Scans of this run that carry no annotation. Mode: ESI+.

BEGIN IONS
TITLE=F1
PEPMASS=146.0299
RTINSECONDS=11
84.0817 999
135.0407 201
117.0308 111
118.0347 64
95.0599 60
81.0450 51
137.0133 49
130.0832 48
136.0456 48
125.0448 46
114.0437 46
123.0392 45
110.0728 44
141.0493 41
105.0060 40
108.0537 39
99.0283 36
82.0538 35
102.9681 34
127.0363 34
137.0388 34
128.0365 33
121.0413 32
105.0368 31
72.0827 31
86.9917 30
132.0507 28
END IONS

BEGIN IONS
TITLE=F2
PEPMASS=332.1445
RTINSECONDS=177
149.0595 999
105.0338 263
150.0629 119
245.1082 114
288.1503 85
332.1400 81
156.0761 54
129.1011 39
86.0974 33
231.0556 28
205.0757 24
106.0335 23
203.0622 21
END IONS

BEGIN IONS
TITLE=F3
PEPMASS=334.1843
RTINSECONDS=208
149.0594 999
105.0339 363
150.0630 102
97.0642 32
106.0388 27
123.0817 23
END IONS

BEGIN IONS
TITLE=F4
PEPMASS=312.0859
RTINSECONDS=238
156.0785 999
149.0615 506
156.0119 412
108.0456 388
105.0348 218
154.0624 166
173.0598 143
92.0511 95
141.0535 94
230.0835 93
155.0703 84
157.0831 82
218.0259 79
245.1033 64
97.0664 59
121.1012 47
109.0476 47
127.0506 44
135.1175 38
123.0821 37
158.0753 37
172.0751 35
157.0460 34
END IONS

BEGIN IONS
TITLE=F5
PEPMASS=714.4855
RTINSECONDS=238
129.1035 999
260.1083 620
86.0980 416
187.1453 386
136.0770 370
84.0825 357
104.0537 292
149.0751 287
110.0725 259
215.1425 232
373.1959 221
661.4142 210
102.0568 207
201.1244 200
300.1202 186
84.0468 185
70.0680 164
120.0815 163
203.0661 162
186.1245 158
243.1349 138
101.0733 122
661.9188 121
214.1564 117
564.3416 117
209.0935 115
244.0921 111
242.1540 107
END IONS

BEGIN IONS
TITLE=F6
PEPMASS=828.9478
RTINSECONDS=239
129.1045 999
84.0844 452
120.0834 360
136.0760 322
233.1681 304
86.0992 207
261.1624 205
159.0930 199
240.1021 191
104.0542 175
101.0732 168
110.0738 152
84.0465 144
225.1011 127
257.2000 126
130.1070 121
173.1299 119
102.0581 117
229.1227 111
258.1115 106
129.0690 105
130.0540 102
388.1642 97
648.3453 97
608.3918 88
185.0941 86
217.1407 85
329.1510 85
END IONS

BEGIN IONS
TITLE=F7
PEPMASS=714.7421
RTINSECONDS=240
129.1048 999
86.0990 489
260.1108 403
136.0788 358
104.0556 311
84.0829 309
102.0575 291
187.1473 289
215.1424 253
149.0756 230
373.1945 208
120.0834 207
110.0734 194
84.0474 182
661.4161 180
186.1282 165
240.1398 151
300.1244 146
70.0679 145
157.1010 138
243.1386 129
183.1152 128
261.1650 127
203.0688 121
304.1218 117
661.9201 114
101.0732 113
244.0959 111
END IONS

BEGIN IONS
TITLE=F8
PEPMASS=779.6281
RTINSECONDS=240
129.1040 999
260.1096 770
86.0989 506
84.0832 343
187.1468 340
136.0782 311
215.1424 286
725.9444 275
661.4185 270
102.0573 269
373.1963 267
104.0550 263
201.1266 242
726.4434 238
149.0757 228
661.9191 216
84.0468 190
186.1274 187
70.0678 163
244.0968 159
726.9448 147
120.0834 141
110.0731 140
229.1225 129
101.0728 125
240.1386 122
304.1166 119
228.1742 118
END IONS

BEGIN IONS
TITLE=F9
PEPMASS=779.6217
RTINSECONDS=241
129.1034 999
260.1076 743
86.0983 555
187.1459 445
84.0827 398
136.0770 339
373.1895 311
149.0752 280
725.9357 260
726.4382 248
201.1248 248
104.0546 247
661.4102 247
215.1413 246
102.0554 210
70.0672 205
401.1700 199
300.1239 187
186.1252 182
84.0462 181
183.1140 180
261.1661 164
240.1341 159
233.1655 151
120.0831 145
214.1549 135
244.0991 127
101.0723 125
END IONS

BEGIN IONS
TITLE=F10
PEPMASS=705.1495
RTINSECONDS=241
129.1033 999
260.1097 378
86.0987 376
84.0829 342
136.0778 341
110.0707 270
215.1419 255
104.0555 210
186.1246 198
187.1458 192
102.0559 174
304.1182 155
373.1938 152
120.0804 144
72.0820 139
157.0950 139
243.1370 139
149.0767 135
214.1563 135
84.0471 132
240.1333 128
201.1237 128
195.1127 114
668.9095 113
639.4326 108
300.1268 108
401.1714 101
604.3861 101
END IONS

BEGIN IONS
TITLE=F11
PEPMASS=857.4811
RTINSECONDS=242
129.1035 999
260.1069 855
86.0981 525
187.1459 496
149.0752 445
373.1936 393
84.0824 336
725.9302 300
84.0471 298
854.0124 279
104.0545 278
661.4163 270
790.4805 250
215.1390 244
120.0827 242
401.1715 241
789.9860 233
726.4380 207
300.1227 202
136.0772 195
854.5133 191
203.0689 184
214.1564 183
243.1361 181
102.0550 179
201.1250 155
101.0734 155
790.9822 145
END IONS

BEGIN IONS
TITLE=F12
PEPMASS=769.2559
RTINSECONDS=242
129.1038 999
260.1073 505
120.0820 501
86.0976 409
84.0824 270
102.0557 253
136.0781 251
187.1446 247
101.0738 207
201.1236 176
233.1661 168
373.1955 168
143.1191 160
668.9190 153
104.0541 145
244.0953 143
110.0740 129
344.1807 126
84.0464 126
149.0742 113
240.1059 112
244.1298 112
242.1503 109
300.1199 108
186.1265 108
215.1425 107
240.1358 106
70.0676 105
END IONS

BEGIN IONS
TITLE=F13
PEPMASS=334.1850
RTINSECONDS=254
149.0597 999
105.0340 271
150.0630 200
106.0370 55
95.0870 40
85.0293 39
123.0795 33
195.0834 31
109.0665 28
79.0597 23
175.0303 22
END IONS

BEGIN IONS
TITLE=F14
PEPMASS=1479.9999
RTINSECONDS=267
477.1601 999
590.2443 769
459.1514 441
104.0526 309
243.0780 308
261.0880 283
201.0849 264
362.1355 260
703.3281 252
217.0798 241
591.2474 229
478.1629 223
344.1259 158
129.1021 127
235.0903 126
306.1271 123
348.1173 109
704.3294 105
1247.9575 104
405.1945 98
1247.6171 96
790.3568 95
562.2456 93
1248.2963 91
460.1524 91
1480.0085 90
479.1648 85
330.1073 82
END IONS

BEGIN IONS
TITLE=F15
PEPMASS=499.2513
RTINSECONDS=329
195.0867 999
123.0420 210
181.0847 189
237.1123 121
125.0601 82
237.1451 81
137.0542 79
138.0636 75
235.1336 73
123.0785 68
197.0791 68
165.0583 66
223.0917 60
193.0815 59
139.0790 58
283.1175 58
369.1928 55
251.1264 54
211.0937 54
253.1082 52
183.0641 51
277.1441 51
309.1701 51
221.1114 50
247.0622 50
97.0650 49
196.0841 49
323.1802 48
END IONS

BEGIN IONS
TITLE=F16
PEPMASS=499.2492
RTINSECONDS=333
195.0861 999
181.0839 265
237.1089 226
123.0413 206
137.0572 175
121.0620 162
209.0768 151
138.0653 109
221.1152 107
196.0907 105
253.1400 104
169.0845 99
309.1724 93
123.0816 92
179.0682 89
497.2280 79
97.0643 73
183.0639 71
369.1869 71
233.1106 60
311.1465 58
191.1068 56
125.0627 54
287.1615 54
293.1358 54
182.0876 53
485.2827 53
END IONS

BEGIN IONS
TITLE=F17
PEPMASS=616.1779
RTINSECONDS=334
616.1771 999
557.1635 324
558.1678 112
614.1830 75
195.0886 35
559.1743 26
498.1529 16
555.1692 16
123.0420 11
540.0059 9
329.1533 9
END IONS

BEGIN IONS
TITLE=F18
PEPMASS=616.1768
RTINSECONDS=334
616.1776 999
557.1638 343
558.1661 135
614.1814 65
195.0886 29
559.1676 26
555.1716 24
498.1482 16
556.1711 11
137.0570 8
499.1551 8
540.0047 7
181.0834 7
END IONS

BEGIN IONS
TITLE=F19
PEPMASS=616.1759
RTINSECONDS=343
616.1776 999
557.1630 307
572.1524 231
614.1649 207
195.0881 129
558.1658 104
573.1512 103
555.1642 37
123.0425 37
137.0559 30
181.0826 29
540.0011 26
197.0777 25
559.1717 25
586.1661 24
209.0777 23
527.1459 21
251.1258 19
587.1648 18
193.0848 17
253.1034 17
528.1659 17
529.1649 16
329.1559 16
237.1092 15
295.1497 15
269.1366 14
279.1194 14
END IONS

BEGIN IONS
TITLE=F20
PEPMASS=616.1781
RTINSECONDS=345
616.1775 999
572.1516 493
557.1636 368
614.1652 341
195.0888 202
573.1533 194
558.1654 136
586.1614 78
209.0781 61
540.0003 61
181.0831 54
528.1591 52
137.0566 50
554.1448 46
574.1569 41
197.0770 41
555.1478 41
253.1404 40
587.1708 38
237.1080 34
477.9898 34
613.3204 31
239.1271 30
559.1694 29
341.1551 27
558.0175 27
529.1645 26
311.1431 26
END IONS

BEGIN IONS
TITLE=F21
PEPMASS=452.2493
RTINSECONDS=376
195.0863 999
123.0414 136
209.0766 116
251.1227 96
169.0846 85
123.0787 76
313.2709 67
163.0742 66
237.1087 64
115.0751 62
110.0704 56
149.1000 53
181.0825 51
135.0021 50
109.0685 50
211.0931 50
253.1075 50
93.0701 49
END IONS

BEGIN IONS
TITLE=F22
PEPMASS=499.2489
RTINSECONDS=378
195.0878 999
196.0903 271
184.0710 124
121.0614 122
237.1098 119
181.0851 115
123.0413 114
165.0529 113
182.0870 113
197.0813 86
123.0812 81
205.0842 79
277.1407 76
297.1427 74
235.1303 71
193.0852 68
99.0446 65
255.1200 62
139.0753 62
223.0878 62
283.1185 61
115.0744 59
311.1460 56
367.1743 55
209.0764 54
499.2511 54
137.1000 52
125.0201 52
END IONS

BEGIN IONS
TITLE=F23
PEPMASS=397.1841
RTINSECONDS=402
85.0293 999
341.2698 189
144.1007 89
195.0871 80
97.0656 54
137.0977 51
239.2367 50
86.0334 49
109.1012 48
123.0798 47
209.0769 38
123.1167 35
123.0431 35
181.0846 34
137.1331 33
138.0618 31
162.1107 31
163.0698 31
124.0384 29
395.2058 29
151.1515 27
207.0976 27
223.0910 27
103.0401 25
137.0574 23
158.1086 23
197.0740 22
395.2510 21
END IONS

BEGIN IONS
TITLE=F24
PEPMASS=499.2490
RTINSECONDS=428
195.0878 999
181.0822 286
223.0955 216
237.1126 178
123.0426 163
196.0890 163
137.0576 157
179.0663 135
253.1037 132
121.1012 126
197.0791 120
138.0669 113
183.0640 108
193.0784 108
293.1286 106
165.0518 100
265.1105 88
209.0793 86
251.1258 86
109.0995 83
295.1513 81
177.0836 81
311.1416 77
365.2214 74
499.2556 71
123.0784 70
497.2724 69
367.1737 66
END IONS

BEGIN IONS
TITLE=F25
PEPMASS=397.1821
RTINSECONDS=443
123.0429 999
209.0781 770
223.0959 666
151.1472 602
195.0880 554
397.1838 481
193.0833 465
123.0796 417
251.1282 413
207.1007 401
137.0569 397
249.1119 337
265.1044 337
121.0649 333
145.0498 329
267.1078 317
107.0833 309
END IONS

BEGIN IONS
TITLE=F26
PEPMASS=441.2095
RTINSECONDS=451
195.0875 999
181.0829 305
123.0436 299
255.1225 203
439.2258 170
251.1245 162
123.0805 154
109.1021 153
237.1070 151
137.0569 150
207.1010 127
95.0847 124
179.0661 124
209.0736 124
193.0830 123
183.0634 121
223.0913 109
179.1076 108
441.2057 106
311.1498 98
267.1297 98
197.0765 93
325.1656 89
121.0633 87
93.0709 86
249.1056 84
313.1639 82
177.0883 82
END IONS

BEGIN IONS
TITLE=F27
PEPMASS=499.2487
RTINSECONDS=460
195.0873 999
123.0410 283
196.0900 140
209.0775 129
137.0572 118
237.1094 112
181.0847 108
197.0783 105
265.0997 100
123.0805 93
309.1272 92
223.0932 92
309.1691 86
295.1499 78
239.0882 78
109.1022 75
179.0655 71
124.0416 63
255.1198 63
267.1153 62
121.0603 61
293.1784 59
207.0997 57
193.0819 57
121.0997 52
183.0658 50
235.1322 50
263.1230 49
END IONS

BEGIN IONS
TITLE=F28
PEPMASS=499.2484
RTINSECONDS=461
195.0881 999
123.0430 255
196.0914 204
181.0839 201
223.0922 153
209.0768 143
137.0569 138
193.0815 116
237.1099 102
235.1282 101
267.1212 96
179.0689 89
179.1087 89
255.1151 86
97.0635 83
197.0782 81
239.0908 73
177.0870 71
311.1461 68
97.1026 67
164.0813 67
295.1461 64
137.0949 61
295.1112 60
499.2431 58
121.0661 53
253.1459 53
123.0794 53
END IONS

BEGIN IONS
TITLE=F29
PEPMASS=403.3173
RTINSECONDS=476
403.3183 999
197.0795 121
123.0803 116
123.0432 93
255.1166 83
169.0859 77
121.0645 74
97.0660 73
83.0867 70
111.0793 56
327.1585 51
229.1030 50
139.0753 49
233.1129 49
END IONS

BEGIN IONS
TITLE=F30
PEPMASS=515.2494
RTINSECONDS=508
195.0879 999
123.0417 416
181.0836 352
137.0561 281
255.1189 196
139.0738 170
197.0806 160
237.1085 160
251.1227 148
196.0921 133
239.0890 131
183.0616 122
253.1396 120
165.0511 119
209.0793 119
193.0817 108
223.0943 105
267.1222 103
95.0865 102
164.0785 102
211.0929 96
271.1148 93
97.0654 91
121.0639 90
325.1650 90
179.1025 87
265.1074 84
237.1473 84
END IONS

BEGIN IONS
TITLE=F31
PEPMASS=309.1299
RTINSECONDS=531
181.0829 999
123.0796 577
309.1288 574
123.0422 558
307.1550 548
116.1056 399
249.1464 380
193.0815 344
121.0607 339
249.1107 325
60.0491 316
253.1381 313
237.1083 290
164.0817 266
174.9924 247
195.1026 228
102.0911 216
253.1066 216
307.1923 211
83.0844 202
125.0589 202
307.1096 197
81.0730 180
END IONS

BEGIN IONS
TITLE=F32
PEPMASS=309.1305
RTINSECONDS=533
181.0858 999
123.0413 536
307.1525 510
121.0618 447
251.1277 387
139.0748 384
309.1278 355
237.1135 342
307.1129 334
60.0472 331
249.1050 321
223.1884 300
135.1164 289
256.2661 279
71.0870 252
179.0706 252
72.0814 234
263.1624 231
107.0874 218
253.1444 218
202.1581 202
END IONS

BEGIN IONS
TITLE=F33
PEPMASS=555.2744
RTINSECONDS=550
195.0878 999
237.1082 235
181.0822 225
123.0415 218
137.0566 173
209.0766 144
196.0891 133
223.0904 128
235.1314 124
253.1040 116
311.1442 105
193.0843 99
295.1140 93
295.1521 91
197.0790 88
163.0719 86
255.1193 86
555.2784 81
179.0667 76
221.1140 75
267.1190 74
121.0624 72
249.1093 71
313.1583 69
307.1538 67
309.1301 65
139.0722 65
177.0880 65
END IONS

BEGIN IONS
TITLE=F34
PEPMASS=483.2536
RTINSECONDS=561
195.0887 999
123.0415 468
181.0835 421
209.0780 327
223.0929 326
237.1086 254
121.0615 243
483.2509 240
193.0844 223
295.1508 214
179.1031 178
351.1743 173
251.1255 166
221.1134 162
481.2650 157
293.1359 155
253.1039 154
183.0611 149
123.0799 142
255.1205 140
279.1563 140
137.0564 136
164.0801 125
165.0553 117
295.1155 115
163.0759 114
235.1289 110
179.0701 109
END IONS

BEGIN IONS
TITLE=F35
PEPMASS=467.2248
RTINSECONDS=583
195.0878 999
123.0408 448
223.0934 316
181.0826 299
137.0564 201
237.1082 197
163.0729 192
221.1140 192
235.1306 192
193.0820 180
465.2428 171
121.0622 169
467.2299 151
265.1030 142
267.1209 130
251.1264 117
179.0682 115
209.0778 110
196.0909 109
405.2260 107
255.1169 100
281.1289 97
109.0656 96
191.0680 96
295.1456 95
293.1699 93
219.0953 93
335.1857 92
END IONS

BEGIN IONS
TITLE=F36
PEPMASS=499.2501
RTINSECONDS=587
195.0889 999
123.0413 672
181.0827 516
137.0577 361
255.1183 288
121.0618 279
223.0931 273
237.1093 257
209.0791 236
295.1496 204
309.1664 174
251.1229 166
179.0661 166
138.0634 164
193.0848 163
499.2533 155
196.0916 153
253.1033 148
253.1401 148
369.1898 148
267.1197 136
179.1039 136
197.0784 122
307.1561 113
497.2633 111
235.1333 102
239.1259 102
163.0737 96
END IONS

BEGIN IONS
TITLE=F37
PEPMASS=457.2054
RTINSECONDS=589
195.0883 999
123.0419 819
137.0572 730
255.1204 570
267.1202 526
181.0829 467
269.1358 387
197.0770 386
209.0771 373
193.0817 344
183.0624 299
121.0625 253
223.0941 232
455.2208 223
179.0681 203
207.1000 190
251.1267 184
138.0629 178
179.1078 176
325.1598 172
253.1055 154
237.1068 139
235.1333 126
210.0836 125
329.1557 115
123.0767 113
135.0793 113
151.0733 113
END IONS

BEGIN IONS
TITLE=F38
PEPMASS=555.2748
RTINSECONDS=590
195.0875 999
123.0423 365
181.0835 246
137.0577 208
237.1085 205
255.1175 157
209.0781 136
223.0937 130
295.1519 128
251.1261 124
267.1189 110
253.1029 110
179.0684 103
193.0814 100
196.0872 97
121.0621 89
221.1176 88
197.0769 81
235.1280 78
138.0644 77
253.1403 75
309.1305 74
165.0516 72
269.1343 70
265.1038 69
311.1469 68
293.1752 66
123.0794 64
END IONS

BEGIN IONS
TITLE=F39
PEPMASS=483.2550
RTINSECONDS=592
195.0886 999
123.0423 532
237.1092 440
181.0828 426
137.0572 345
209.0764 318
295.1544 272
235.1311 258
121.0617 241
221.1139 238
351.1785 234
165.0526 228
197.0782 182
481.2427 177
223.0937 169
193.0834 156
179.1031 150
283.1150 150
251.1243 148
179.0685 130
293.1682 120
255.1192 120
279.1527 114
295.1160 112
265.1058 112
221.0759 111
481.2785 105
177.0890 102
END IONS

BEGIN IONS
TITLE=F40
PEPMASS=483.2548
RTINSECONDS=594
195.0890 999
123.0412 665
137.0566 427
181.0847 424
209.0780 405
223.0949 394
237.1103 388
235.1295 301
481.2386 241
197.0805 223
295.1506 222
193.0837 219
265.1049 205
253.1014 191
251.0910 188
251.1279 185
277.1375 182
221.1162 180
179.0682 179
121.0615 178
267.1198 178
255.1208 173
196.0905 169
163.0753 153
183.0627 151
351.1766 151
279.1198 151
138.0644 145
END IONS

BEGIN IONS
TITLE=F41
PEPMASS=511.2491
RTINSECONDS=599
195.0873 999
123.0410 409
267.1199 223
137.0578 186
181.0826 176
209.0772 169
197.0777 144
179.0692 133
223.0930 125
237.1092 121
251.1246 114
193.0816 103
295.1525 96
121.0628 92
295.1146 86
179.1040 86
325.1656 85
221.1146 83
205.0817 82
251.0849 81
255.1187 80
235.1263 80
138.0655 78
253.1034 74
269.1362 74
211.0928 72
311.1427 68
123.0787 65
END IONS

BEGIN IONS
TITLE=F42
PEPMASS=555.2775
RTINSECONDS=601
195.0888 999
123.0413 387
181.0825 342
237.1089 181
179.0666 134
137.0562 132
253.1034 132
295.1509 128
251.1232 126
209.0762 125
193.0847 120
121.0627 120
197.0764 119
235.1297 113
255.1204 113
311.1434 106
253.1404 105
196.0896 101
179.1030 93
177.0880 93
309.1668 84
267.1239 82
211.0915 80
313.1620 80
295.1152 76
163.0748 75
553.2584 74
293.1339 73
END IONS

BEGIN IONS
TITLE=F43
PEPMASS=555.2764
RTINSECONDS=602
195.0880 999
123.0412 388
181.0825 276
237.1100 237
197.0784 236
137.0564 196
311.1479 175
253.1046 159
295.1144 156
209.0780 151
223.0932 141
313.1632 133
255.1187 125
193.0841 123
179.0670 121
553.2899 118
179.1034 115
177.0861 110
295.1520 108
555.2780 103
251.1232 102
293.1346 97
309.1309 95
267.1178 93
207.0986 88
163.0741 80
279.1206 80
309.1653 77
END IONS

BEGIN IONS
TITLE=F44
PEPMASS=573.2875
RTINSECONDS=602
195.0884 999
123.0420 641
181.0836 547
137.0569 379
255.1182 291
197.0770 282
237.1090 270
209.0775 264
295.1497 257
211.0939 226
329.1564 224
183.0619 206
571.4666 195
573.2919 194
253.1049 177
193.0827 165
179.0667 159
309.1636 158
223.0926 153
165.0514 144
196.0887 144
235.1304 139
253.1408 137
311.1460 137
269.1373 117
139.0727 115
239.0884 109
571.2990 107
END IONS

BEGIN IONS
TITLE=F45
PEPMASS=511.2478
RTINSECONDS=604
195.0874 999
123.0415 306
223.0946 174
137.0587 173
209.0790 158
237.1093 156
193.0842 143
196.0918 140
197.0774 133
267.1205 124
181.0847 121
253.1035 112
256.2641 107
165.0535 101
207.0983 97
163.0728 96
265.1384 91
251.1268 88
255.1182 87
179.0695 87
265.1050 80
191.0670 76
293.1354 76
121.0618 73
381.1875 73
337.1620 72
165.0869 71
325.1594 68
END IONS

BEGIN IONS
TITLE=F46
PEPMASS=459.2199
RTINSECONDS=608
123.0415 999
137.0576 764
255.1215 647
183.0630 636
181.0825 516
269.1360 482
195.0938 416
197.0777 376
121.0618 296
329.1566 245
138.0655 219
209.0814 210
253.1022 208
179.0690 205
165.0518 194
223.0909 194
267.1187 191
457.2416 165
251.1206 160
237.1091 153
297.1313 144
179.1019 133
283.1125 131
211.0942 125
125.0193 124
137.0950 122
221.1165 120
155.0686 117
END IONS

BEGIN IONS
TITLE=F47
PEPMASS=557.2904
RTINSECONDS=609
195.0878 999
123.0419 464
181.0831 317
137.0575 306
255.1205 272
197.0788 196
237.1111 195
557.2933 148
235.1296 131
295.1514 127
311.1456 125
309.1338 121
253.1053 115
209.0784 114
329.1565 109
313.1593 107
223.0930 105
267.1215 104
196.0914 102
138.0658 100
121.0612 92
193.0817 90
277.1369 88
179.1035 85
279.1218 85
239.1252 83
179.0670 80
297.1302 78
END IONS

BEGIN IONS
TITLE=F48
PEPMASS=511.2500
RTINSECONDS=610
195.0875 999
123.0415 337
181.0829 153
209.0787 142
237.1069 134
137.0572 130
121.0629 128
223.0943 115
196.0905 111
193.0825 105
255.1188 103
267.1199 103
165.0511 95
251.1234 91
511.2498 85
197.0764 84
253.1045 82
221.1134 80
265.1033 78
177.0903 73
163.0732 72
325.1586 72
249.1100 70
239.0910 69
235.1284 69
253.1405 69
295.1518 63
138.0665 63
END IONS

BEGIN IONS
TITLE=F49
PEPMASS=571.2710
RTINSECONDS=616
195.0883 999
123.0415 507
181.0828 357
255.1202 294
137.0574 265
237.1093 228
329.1577 226
209.0775 208
197.0792 199
325.1610 184
313.1636 171
223.0928 160
251.1238 158
183.0619 147
253.1024 144
179.0679 133
235.1301 123
253.1406 122
267.1205 122
295.1482 120
311.1461 120
121.0625 113
193.0838 111
323.1487 111
211.0937 110
196.0863 110
569.4885 107
569.2930 94
END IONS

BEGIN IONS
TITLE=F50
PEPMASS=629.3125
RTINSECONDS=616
195.0888 999
123.0419 522
329.1577 340
209.0774 307
627.5302 287
137.0562 262
181.0824 260
255.1200 259
197.0786 235
237.1081 193
267.1190 148
179.0677 138
311.1470 134
253.1411 132
629.3201 128
313.1596 126
193.0827 125
239.1231 121
211.0931 120
341.1536 118
309.1673 115
183.0631 109
196.0891 104
369.1901 102
251.1256 100
309.1307 100
253.1070 98
139.0738 98
END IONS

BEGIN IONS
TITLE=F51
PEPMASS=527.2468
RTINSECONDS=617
195.0877 999
123.0415 534
223.0924 263
209.0786 239
193.0836 221
181.0830 218
197.0782 206
137.0565 149
267.1204 143
211.0932 137
179.0680 131
179.1067 131
279.1183 124
237.1129 118
525.2606 112
221.1146 110
283.1145 107
251.1219 106
163.0716 103
295.1518 99
339.1765 97
527.2446 93
337.1631 88
249.1083 87
525.3044 87
138.0640 86
267.0852 85
281.1347 80
END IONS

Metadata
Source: Rattus sp.
MS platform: maXis
Preparation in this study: C18 reversed-phase UHPLC with Bruker maXis Impact, positive polarity LC-MS/MS.
Run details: material: pelvic floor muscle; extract: dilution 1X
Dataset: Rat Pelvic Floor Muscles Test Dataset Upload 2
